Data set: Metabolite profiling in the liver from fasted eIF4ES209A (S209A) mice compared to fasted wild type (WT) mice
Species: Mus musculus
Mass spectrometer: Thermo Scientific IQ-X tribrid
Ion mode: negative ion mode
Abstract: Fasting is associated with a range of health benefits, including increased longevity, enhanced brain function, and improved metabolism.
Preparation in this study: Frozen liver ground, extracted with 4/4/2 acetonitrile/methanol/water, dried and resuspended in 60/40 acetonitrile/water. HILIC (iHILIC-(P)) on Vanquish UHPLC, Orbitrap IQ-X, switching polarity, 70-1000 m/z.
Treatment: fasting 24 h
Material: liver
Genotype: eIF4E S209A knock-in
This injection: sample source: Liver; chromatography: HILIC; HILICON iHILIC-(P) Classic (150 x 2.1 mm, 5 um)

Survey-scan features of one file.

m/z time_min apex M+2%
272.145 1.50 4.6e5 -
389.218 1.50 4.5e5 -
303.233 1.50 4.4e5 -
277.217 1.50 4.4e5 -
202.091 1.50 4.2e5 -
327.233 1.50 3.8e5 81
309.223 1.50 3.7e5 87
173.118 1.50 3.5e5 -
331.249 1.50 3.4e5 -
374.245 1.50 2.7e5 -
285.223 1.50 2.6e5 -
185.118 1.50 2.4e5 -
498.290 1.53 9.8e6 3
143.108 1.53 7.2e6 -
501.322 1.53 2.0e6 -
200.129 1.53 1.3e6 -
201.113 1.53 1.0e6 -
738.508 1.53 5.2e5 -
155.108 1.53 4.2e5 -
892.570 1.53 4.0e5 -
125.097 1.53 2.9e5 -
894.584 1.53 2.6e5 -
866.555 1.55 3.3e6 24
842.555 1.55 2.0e6 -
622.372 1.55 7.6e5 -
310.683 1.55 7.4e5 -
229.126 1.55 7.1e5 -
764.520 1.55 5.5e5 -
259.155 1.55 4.6e5 -
244.155 1.55 3.4e5 -
789.527 1.55 2.8e5 -
846.584 1.55 2.8e5 -
766.538 1.55 2.7e5 -
714.508 1.55 2.6e5 -
790.534 1.55 2.5e5 -
619.289 1.57 4.0e6 7
818.555 1.57 3.6e6 17
258.618 1.57 1.6e6 -
568.268 1.57 1.2e6 6
518.243 1.57 1.0e6 -
816.539 1.57 7.8e5 -
544.268 1.57 7.5e5 -
840.539 1.57 5.1e5 -
459.260 1.57 4.0e5 -
363.218 1.57 3.5e5 -
440.265 1.57 3.0e5 -
129.092 1.60 1.1e7 -
172.991 1.60 5.5e6 -
112.986 1.60 3.8e6 -
361.202 1.60 1.8e6 -
186.114 1.60 1.0e6 -
145.087 1.60 7.4e5 -
664.420 1.60 4.5e5 -
524.300 1.60 4.4e5 -
207.012 1.60 3.1e5 -
213.113 1.60 2.8e5 -
174.987 1.60 2.7e5 -
485.327 1.60 2.5e5 -
171.103 1.62 4.1e6 -
599.320 1.62 1.9e6 7
182.046 1.62 2.5e5 -
595.289 1.62 2.5e5 -
116.907 1.65 1.5e7 101
120.901 1.65 5.4e6 11
242.176 1.65 4.5e5 -
242.160 1.65 4.0e5 -
597.305 1.65 2.8e5 -
173.118 1.65 2.6e5 -
512.269 1.67 7.8e6 -
160.897 1.67 4.5e6 97
188.952 1.67 3.1e6 63
144.962 1.67 2.0e6 -
164.891 1.67 1.4e6 -
146.959 1.67 1.3e6 -
142.100 1.67 8.1e5 -
222.897 1.67 5.1e5 -
348.149 1.67 5.0e5 -
224.895 1.67 4.9e5 -
129.056 1.67 3.1e5 -
192.946 1.67 3.1e5 -
251.610 1.67 3.0e5 -
571.289 1.70 9.3e5 6
285.207 1.70 5.0e5 -
524.278 1.72 2.3e6 5
172.098 1.74 5.8e6 -
115.077 1.74 5.3e6 3
500.278 1.74 1.7e6 5
187.134 1.74 1.0e6 -
314.174 1.74 8.3e5 -
174.059 1.74 4.7e5 -
216.124 1.74 4.4e5 -
209.113 1.74 4.2e5 -
74.025 1.74 3.4e5 -
647.344 1.74 3.0e5 -
661.359 1.74 2.9e5 -
242.049 1.74 2.7e5 -
514.284 1.77 8.3e7 4
431.229 1.77 4.8e6 -
215.111 1.77 4.3e6 -
478.294 1.77 3.0e6 -
